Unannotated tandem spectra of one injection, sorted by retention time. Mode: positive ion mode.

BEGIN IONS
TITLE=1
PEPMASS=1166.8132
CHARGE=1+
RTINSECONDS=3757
243.9160 22
386.2447 25
438.8539 18
496.5047 23
512.4349 53
531.9458 25
556.6107 31
563.6768 27
568.4888 25
582.5981 34
634.5911 26
661.4302 26
662.9517 37
681.0633 49
691.7772 22
752.9762 18
816.0350 30
840.5537 36
882.9885 27
912.1012 27
983.5177 24
1002.1248 21
1004.9762 45
1009.0496 20
1043.2765 17
1073.9507 24
1141.6313 23
1149.3475 100
END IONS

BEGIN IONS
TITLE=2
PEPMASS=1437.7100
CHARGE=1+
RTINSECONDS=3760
282.3238 15
351.1767 19
470.3687 20
509.2038 17
586.0343 26
621.7657 18
778.4838 16
827.3064 25
863.7327 45
865.7863 62
878.6158 19
934.8602 20
937.1844 28
944.1449 18
950.0380 23
1151.1978 16
1155.4917 45
1202.3066 63
1241.8666 15
1242.8010 35
1272.4945 27
1341.4858 21
1386.4138 15
1393.4749 30
1400.6256 23
1402.7607 23
1419.5792 100
1431.4563 22
END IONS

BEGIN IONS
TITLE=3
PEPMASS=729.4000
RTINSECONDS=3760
310.3791 5
335.8585 5
341.3607 4
342.2253 7
343.2822 6
390.4632 100
653.6525 3
669.9446 5
710.9465 29
711.8188 50
712.6213 48
END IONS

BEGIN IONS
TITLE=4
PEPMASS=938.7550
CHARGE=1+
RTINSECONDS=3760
282.3331 100
308.3613 87
309.1929 5
551.7258 7
559.6400 5
568.8627 12
570.0459 5
577.7719 4
600.7847 6
601.8136 5
615.6218 6
628.7794 11
656.9780 7
682.8554 4
685.4918 6
702.7601 5
744.6998 6
804.0215 4
841.1018 16
875.9399 4
878.8292 47
893.4198 4
903.1439 5
904.0745 4
907.1512 7
920.0995 15
921.0107 37
921.9812 14
END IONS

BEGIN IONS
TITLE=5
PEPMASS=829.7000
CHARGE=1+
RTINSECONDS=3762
184.0952 100
185.1104 22
186.0819 8
688.8303 13
811.9414 41
END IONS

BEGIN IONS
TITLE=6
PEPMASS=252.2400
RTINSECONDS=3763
113.0927 10
138.1502 79
138.8213 5
140.1393 57
153.1741 100
154.1386 4
155.1908 13
195.2249 34
END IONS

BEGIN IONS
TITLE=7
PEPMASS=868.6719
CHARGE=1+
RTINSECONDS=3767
184.1146 100
184.7816 19
661.8807 6
683.8463 57
770.9149 4
781.8380 8
809.0072 6
851.0999 7
END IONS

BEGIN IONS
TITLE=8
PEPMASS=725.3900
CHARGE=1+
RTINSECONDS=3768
334.1301 5
340.1158 60
350.2561 4
707.9137 58
708.6735 100
END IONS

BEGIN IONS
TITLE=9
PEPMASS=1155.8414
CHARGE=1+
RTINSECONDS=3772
403.3871 45
544.4818 23
552.6616 40
554.8327 19
573.6466 43
603.7626 18
668.0950 27
670.0324 32
699.7816 17
712.9686 21
719.9747 40
727.6477 17
791.8575 21
794.0490 28
826.2678 23
839.8386 30
899.8171 36
918.8235 36
949.4875 32
994.9778 34
998.4912 28
1003.3163 31
1033.1458 21
1072.2391 21
1075.2640 95
1095.8883 15
1114.1112 30
1138.2454 100
END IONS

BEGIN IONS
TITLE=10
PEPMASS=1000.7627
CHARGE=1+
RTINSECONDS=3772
95.0858 2
101.0445 2
123.0686 2
173.2074 3
184.0711 4
299.6880 2
362.1168 2
372.0424 2
496.3474 2
699.3586 2
833.8372 3
1000.7512 100
END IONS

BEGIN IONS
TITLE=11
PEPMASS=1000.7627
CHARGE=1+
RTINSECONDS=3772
658.9171 31
676.9044 10
760.8688 6
821.1787 4
943.1255 5
983.0355 100
984.3287 6
END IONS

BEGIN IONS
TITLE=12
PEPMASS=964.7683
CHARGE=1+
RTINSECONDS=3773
308.3814 100
402.4458 6
482.7205 59
483.8101 14
528.7833 7
556.8018 6
575.8304 9
577.7788 16
594.9312 18
595.8898 9
605.7729 6
606.7693 12
626.7673 8
682.8043 6
683.7736 4
684.7338 5
685.8633 6
824.0067 6
867.1776 11
880.0664 5
905.0538 10
914.2051 5
929.1100 6
929.9875 7
933.0364 6
946.2485 15
947.1071 33
948.0820 17
END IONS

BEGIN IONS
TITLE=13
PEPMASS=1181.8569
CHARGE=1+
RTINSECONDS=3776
369.9136 10
410.6837 13
461.5335 12
556.6703 16
569.6075 11
570.6392 14
596.9945 14
678.8145 18
695.2062 27
696.9894 100
747.0610 15
818.0470 18
819.1512 20
841.0697 30
900.3501 15
953.9451 10
1000.5284 14
1017.1656 11
1073.8995 21
1080.3195 10
1083.2163 49
1124.6396 13
1142.6193 9
1145.1628 17
1164.5452 9
1165.3406 52
1174.4425 34
1178.1477 31
END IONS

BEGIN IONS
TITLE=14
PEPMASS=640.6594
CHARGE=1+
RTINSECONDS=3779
482.7033 4
496.6637 3
506.7831 3
510.7089 4
524.7438 9
538.7827 11
552.7924 10
566.8115 10
580.7959 7
594.8216 4
604.8276 5
622.8614 100
623.7975 3
END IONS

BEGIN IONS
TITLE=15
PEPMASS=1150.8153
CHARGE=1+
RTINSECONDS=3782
222.2417 17
289.9707 12
308.3700 19
522.6281 25
540.6864 23
542.6095 20
547.6342 60
548.6301 100
564.7852 26
635.1964 23
645.3122 29
645.9523 18
664.3805 87
664.9977 91
688.8893 25
782.3794 19
803.4249 16
910.9905 13
968.2461 16
988.1444 22
989.7195 15
1001.5887 14
1009.1348 18
1051.2583 43
1091.0022 12
1092.7416 17
1114.6462 15
1133.2126 64
END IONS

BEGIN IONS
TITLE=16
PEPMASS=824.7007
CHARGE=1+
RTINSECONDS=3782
184.1479 14
641.9574 3
683.8245 21
764.8978 13
765.8741 100
806.9747 8
END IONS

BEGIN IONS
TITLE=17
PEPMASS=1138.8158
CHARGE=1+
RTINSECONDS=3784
242.1267 23
536.7413 51
555.4190 17
562.6755 16
564.9374 26
576.1238 17
636.8961 37
637.9747 17
649.3412 23
652.8741 98
672.3621 17
675.8079 53
737.6968 34
760.9137 30
791.8805 15
834.7671 24
887.5007 33
918.1982 33
950.0081 24
976.0986 26
977.1661 23
982.8724 16
987.1161 25
1020.0253 22
1081.0195 19
1120.5148 28
1121.3270 100
1122.5005 21
END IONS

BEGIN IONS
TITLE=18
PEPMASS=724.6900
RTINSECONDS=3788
335.4084 6
361.4183 15
364.3414 24
390.4730 20
468.3244 7
484.4735 7
600.8350 16
605.8036 19
619.8754 5
623.6896 9
625.7549 8
626.7758 8
664.8944 8
666.7832 100
667.9060 10
678.8585 9
679.6227 84
680.6003 6
681.6801 70
682.7720 7
688.8207 6
689.8804 22
690.7378 6
692.5859 7
705.9445 63
706.8322 70
707.7268 56
708.6500 5
END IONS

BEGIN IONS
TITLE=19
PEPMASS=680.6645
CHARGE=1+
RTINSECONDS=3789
567.6000 6
568.5064 25
623.0227 7
623.7607 18
624.5938 100
645.9021 4
661.9318 9
662.8567 22
663.8340 7
END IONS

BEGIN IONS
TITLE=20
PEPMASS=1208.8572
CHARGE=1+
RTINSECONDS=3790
570.4180 15
576.6169 21
577.3712 21
582.5725 20
596.6803 27
603.7908 26
646.9829 44
665.4528 45
674.8662 18
722.9783 100
808.7124 22
816.0024 25
818.2856 14
826.7714 28
831.0261 15
839.2544 25
872.9635 22
927.9207 23
952.4067 40
970.1838 22
1044.6803 21
1046.1016 78
1047.2843 62
1133.2900 67
1151.1337 26
1163.1282 21
1190.6644 46
1191.4469 76
END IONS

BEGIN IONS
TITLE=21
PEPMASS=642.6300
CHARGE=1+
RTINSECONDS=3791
264.2686 18
265.2713 22
266.2579 9
282.2790 25
283.2822 36
284.2847 13
296.3313 10
297.3343 14
300.2896 28
301.2929 42
302.2958 15
318.3008 9
319.3032 15
320.3062 7
341.3609 10
352.3929 9
353.3968 11
511.5283 7
525.5424 7
554.5792 7
568.5942 8
581.6063 7
582.6081 8
595.6181 9
596.6260 9
606.6064 19
623.6612 9
624.6164 100
END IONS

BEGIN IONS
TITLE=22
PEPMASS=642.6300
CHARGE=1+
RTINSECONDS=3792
606.8332 7
623.9042 42
624.8498 100
END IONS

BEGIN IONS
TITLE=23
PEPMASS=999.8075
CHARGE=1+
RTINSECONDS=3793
422.4516 8
478.4655 8
547.6048 14
567.9089 8
575.6736 100
603.1993 8
603.8422 27
620.6094 15
655.9240 11
657.7851 13
703.9375 8
718.8077 12
733.9120 8
811.2480 10
835.1230 10
836.0333 10
838.1479 12
888.0226 8
905.4634 13
921.2158 7
924.0773 8
939.3383 8
940.3840 18
942.1691 9
961.7959 8
968.1685 21
982.1450 55
983.1774 13
END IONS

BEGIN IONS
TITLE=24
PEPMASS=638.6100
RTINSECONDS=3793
263.1969 3
281.3321 20
282.3366 23
283.3058 18
341.3891 56
352.6572 4
396.4670 6
412.7229 5
468.7503 4
526.6835 4
537.8329 7
575.8713 4
578.7080 5
580.7076 3
581.7502 3
582.4274 10
593.8047 3
602.7999 6
603.7712 13
604.7937 8
610.8298 5
619.9232 22
620.8237 100
621.8399 15
END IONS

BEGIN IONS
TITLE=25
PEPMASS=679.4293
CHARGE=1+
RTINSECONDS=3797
95.0858 6
109.1021 4
170.1537 5
184.0727 8
252.2662 6
264.2686 23
265.2535 12
282.2784 33
283.2813 8
292.2985 6
300.2895 35
301.2955 5
310.3101 12
328.3185 8
396.4209 5
455.1805 10
510.3436 4
511.2427 100
567.3075 6
623.4261 4
624.6491 5
631.5233 3
660.6703 16
661.6732 11
END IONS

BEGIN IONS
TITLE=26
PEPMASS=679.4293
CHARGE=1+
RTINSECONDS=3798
567.4857 29
623.5190 100
660.9138 9
661.9112 7
END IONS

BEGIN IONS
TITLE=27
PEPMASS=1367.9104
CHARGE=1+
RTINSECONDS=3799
262.8369 21
547.6574 36
670.7963 20
684.7506 25
688.2076 17
726.5200 18
756.8599 32
804.7494 38
821.9844 43
822.8817 38
823.7834 15
848.8374 29
849.7181 16
936.1512 26
979.1643 21
1002.1914 21
1029.5509 27
1032.0651 21
1150.7992 16
1165.2711 32
1206.3606 32
1207.8203 37
1255.0300 18
1298.7035 17
1305.6367 15
1310.7333 27
1335.4830 20
1350.1793 100
END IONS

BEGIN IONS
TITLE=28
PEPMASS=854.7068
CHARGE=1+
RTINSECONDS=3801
124.9996 6
184.0732 100
185.0766 9
671.6125 18
END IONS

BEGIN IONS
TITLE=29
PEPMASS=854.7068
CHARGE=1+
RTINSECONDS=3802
184.1019 13
669.7819 5
713.0518 3
713.8763 26
794.9156 13
795.8628 100
796.9344 4
836.9202 16
837.7404 4
END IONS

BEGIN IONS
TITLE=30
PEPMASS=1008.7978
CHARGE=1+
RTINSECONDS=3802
406.2793 76
422.4901 34
431.4879 17
449.5131 9
547.7037 13
560.9167 14
563.7604 9
586.3140 12
587.9166 35
603.7244 59
613.8177 12
666.9894 27
670.9506 9
684.9457 37
698.5330 9
699.9460 14
728.7775 16
740.0437 13
870.3341 13
937.1548 22
949.2008 11
950.1184 12
950.9772 10
974.1600 9
977.1322 100
990.7068 13
991.3118 74
992.2124 12
END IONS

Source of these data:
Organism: Homo sapiens
Mass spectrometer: LTQ Orbitrap Velos
Treatment: mock infection
Method: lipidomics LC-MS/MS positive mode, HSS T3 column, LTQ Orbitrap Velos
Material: primary human airway epithelial cells
Time: 48 h
Dataset: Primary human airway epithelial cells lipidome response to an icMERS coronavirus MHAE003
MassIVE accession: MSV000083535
